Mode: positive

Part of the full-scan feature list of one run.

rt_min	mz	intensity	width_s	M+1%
15.29	660.640	2.2e1	9	-
15.29	506.486	1.6e1	3	-
15.29	113.526	1.5e1	3	-
15.29	313.282	1.4e1	6	-
15.29	240.887	1.2e1	6	-
15.29	360.832	9.1e0	4	-
15.30	526.532	3.6e1	7	-
15.30	606.593	3.2e1	3	-
15.31	522.510	3.8e1	5	-
15.31	593.289	3.3e1	3	-
15.31	103.963	2.3e1	6	-
15.31	498.518	2.0e1	3	-
15.31	101.967	1.1e1	5	-
15.32	608.623	3.2e1	5	-
15.32	146.986	2.9e1	15	-
15.32	591.571	2.1e1	4	-
15.33	574.542	3.1e1	12	-
15.33	662.665	2.3e1	4	-
15.33	603.573	2.0e1	5	-
15.33	302.906	1.6e1	5	-
15.34	138.984	3.8e1	12	-
15.34	568.597	3.3e1	3	-
15.34	660.657	2.6e1	5	-
15.34	605.590	2.1e1	7	-
15.34	661.637	1.4e1	3	-
15.34	158.986	9.6e0	4	-
15.35	578.558	3.9e1	7	-
15.35	630.609	2.6e1	5	-
15.35	498.510	2.4e1	5	-
15.35	100.964	2.0e1	4	-
15.35	470.480	1.7e1	7	-
15.35	413.284	1.4e1	3	-
15.36	590.575	3.3e1	6	-
15.36	496.496	2.6e1	3	-
15.36	453.797	2.6e1	6	-
15.36	113.966	1.6e1	7	-
15.36	183.971	1.4e1	6	-
15.36	102.094	1.1e1	3	-
15.36	443.339	9.1e0	3	-
15.36	287.906	8.1e0	4	-
15.36	636.655	3.4e1	4	-
15.36	616.583	2.3e1	7	-
15.36	468.462	1.5e1	3	-
15.37	550.552	3.9e1	6	-
15.37	526.540	3.6e1	9	-
15.37	602.573	2.7e1	10	-
15.37	137.972	1.4e1	14	-
15.37	314.908	1.1e1	4	-
15.37	113.520	1.1e1	5	-
15.37	105.958	8.1e0	9	-
15.37	161.975	6.1e0	3	-
15.38	650.677	2.4e1	2	-
15.38	525.526	2.1e1	7	-
15.38	591.579	2.0e1	4	-
15.38	513.534	1.2e1	4	-
15.39	508.491	3.3e1	5	-
15.39	610.629	3.2e1	11	-
15.39	482.486	2.6e1	4	-
15.39	492.463	1.5e1	3	-
15.40	596.616	3.2e1	10	-
15.40	546.503	2.9e1	6	-
15.40	581.587	2.2e1	9	-
15.40	480.463	1.7e1	7	-
15.40	466.446	1.2e1	4	-
15.40	718.745	5.8e0	5	-
15.41	618.597	3.0e1	9	-
15.41	568.576	2.5e1	3	-
15.41	539.535	2.2e1	5	-
15.41	603.562	1.5e1	7	-
15.41	497.490	1.3e1	8	-
15.41	102.512	1.1e1	10	-
15.41	136.029	1.1e1	7	-
15.41	149.029	8.1e0	3	-
15.42	562.546	3.9e1	4	-
15.42	551.550	2.2e1	5	-
15.42	573.525	1.6e1	5	-
15.42	580.576	3.0e1	4	-
15.42	665.663	1.5e1	5	-
15.43	142.996	3.1e1	5	-
15.43	569.589	1.4e1	6	-
15.44	653.681	1.7e1	6	-
15.44	102.091	1.3e1	4	-
15.44	217.111	9.4e0	4	-
15.45	606.602	3.9e1	13	62
15.45	594.600	3.8e1	10	-
15.45	338.353	3.1e1	6	-
15.45	110.022	3.0e1	8	-
15.45	101.011	2.9e1	8	-
15.45	114.020	2.2e1	14	-
15.45	597.616	1.8e1	4	-
15.45	354.925	1.0e1	5	-
15.45	619.419	1.0e1	5	-
15.45	707.747	6.1e0	4	-
15.46	620.608	3.7e1	4	-
15.46	664.688	2.5e1	5	-
15.46	523.510	2.2e1	6	-
15.46	593.586	2.2e1	8	-
15.46	559.519	1.2e1	6	-
15.46	689.670	1.1e1	4	-
15.47	554.561	4.6e1	9	-
